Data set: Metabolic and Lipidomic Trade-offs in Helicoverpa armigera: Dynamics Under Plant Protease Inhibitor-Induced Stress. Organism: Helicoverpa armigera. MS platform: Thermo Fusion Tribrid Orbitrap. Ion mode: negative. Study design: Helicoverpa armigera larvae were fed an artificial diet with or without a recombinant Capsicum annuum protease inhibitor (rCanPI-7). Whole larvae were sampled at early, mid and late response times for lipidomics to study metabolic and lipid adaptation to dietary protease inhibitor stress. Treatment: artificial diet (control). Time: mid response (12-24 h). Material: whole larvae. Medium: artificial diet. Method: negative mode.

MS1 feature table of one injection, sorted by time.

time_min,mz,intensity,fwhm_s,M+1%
5.71,844.8027,9.9e3,45,-
5.71,528.2921,9.5e3,14,-
5.71,736.8290,9.0e3,37,-
5.71,353.3063,8.6e3,34,-
5.71,596.2798,8.6e3,12,-
5.71,660.8252,8.3e3,20,-
5.74,581.3464,6.0e4,14,41
5.74,649.3339,3.4e4,16,37
5.74,717.3216,2.0e4,14,33
5.74,785.3092,1.9e4,12,38
5.74,853.2964,1.3e4,14,-
5.74,299.0988,1.2e4,59,-
5.74,596.8406,9.4e3,37,-
5.74,435.8941,8.3e3,41,-
5.79,455.2113,1.7e4,27,-
5.79,454.2030,1.7e4,16,-
5.79,325.9064,1.0e4,137,-
5.79,668.5367,9.8e3,20,-
5.79,412.2892,8.4e3,14,-
5.82,309.1707,5.0e4,44,-
5.82,473.2828,4.9e4,39,38
5.82,721.5381,4.5e4,35,-
5.82,390.9014,3.5e4,121,-
5.82,486.8181,3.1e4,165,-
5.82,396.8910,2.6e4,212,-
5.82,412.1923,2.2e4,32,-
5.82,322.9045,2.1e4,66,-
5.82,622.7931,1.9e4,172,-
5.82,294.9536,1.8e4,162,-
5.82,485.2583,1.8e4,20,38
5.82,724.4593,1.7e4,11,44
5.82,594.8656,1.4e4,61,-
5.82,715.3705,1.2e4,16,-
5.82,581.4554,1.1e4,14,-
5.82,264.9345,1.1e4,40,-
5.82,921.3925,9.1e3,30,-
5.85,242.9436,6.8e4,173,-
5.85,395.1531,5.5e4,25,-
5.85,347.2204,5.5e4,18,16
5.85,400.9093,4.8e4,111,-
5.85,457.1129,4.6e4,12,-
5.85,405.1613,4.1e4,20,-
5.85,418.8306,3.8e4,165,-
5.85,322.9138,3.8e4,111,-
5.85,466.1666,3.4e4,14,23
5.85,554.8055,3.2e4,134,-
5.85,332.9219,3.1e4,83,-
5.85,236.1054,2.9e4,36,-
5.85,325.1843,2.7e4,20,-
5.85,254.9265,2.7e4,149,-
5.85,390.8920,2.4e4,42,-
5.85,453.1128,2.2e4,12,-
5.85,254.9169,2.1e4,52,-
5.85,328.8611,2.0e4,57,-
5.85,459.1151,1.9e4,11,-
5.85,695.5222,1.8e4,32,48
5.85,447.1457,1.8e4,16,-
5.85,543.3001,1.5e4,12,-
5.85,749.1286,1.3e4,21,-
5.85,427.1637,1.3e4,11,-
5.85,414.1272,1.3e4,18,-
5.85,606.1363,1.3e4,21,49
5.85,891.1206,1.2e4,14,-
5.85,885.1031,9.6e3,25,-
5.85,681.1408,8.6e3,29,-
5.85,674.1237,8.5e3,16,-
5.88,605.4427,7.4e4,54,-
5.88,536.8844,6.2e4,210,-
5.88,325.2384,5.5e4,20,24
5.88,265.1480,4.7e4,16,18
5.88,398.1321,4.1e4,12,17
5.88,454.1136,3.4e4,12,-
5.88,458.8889,3.3e4,57,-
5.88,455.1126,3.0e4,11,-
5.88,451.1146,3.0e4,11,-
5.88,559.4735,2.7e4,14,-
5.88,609.4745,2.5e4,39,-
5.88,311.1687,2.3e4,25,-
5.88,456.1140,2.2e4,12,-
5.88,285.2436,2.1e4,18,-
5.88,329.1526,1.9e4,11,-
5.88,299.9191,1.5e4,18,-
5.88,534.1543,1.4e4,21,42
5.88,619.1705,1.3e4,38,-
5.88,415.2079,1.2e4,16,-
5.88,318.9473,1.1e4,39,-
5.88,538.1485,1.0e4,14,-
5.88,594.8543,1.0e4,107,-
5.88,297.1530,9.8e3,16,-
5.88,750.4748,8.3e3,11,-
5.91,642.3962,4.1e4,14,52
5.91,350.8431,3.9e4,105,-
5.91,458.8794,2.1e4,76,-
5.91,483.1953,1.8e4,25,-
5.91,328.9037,1.7e4,47,-
5.91,328.1684,1.5e4,21,-
5.91,823.1331,1.2e4,41,-
5.91,817.1163,1.1e4,23,-
5.91,405.2681,1.1e4,11,-
5.91,311.2018,1.0e4,78,-
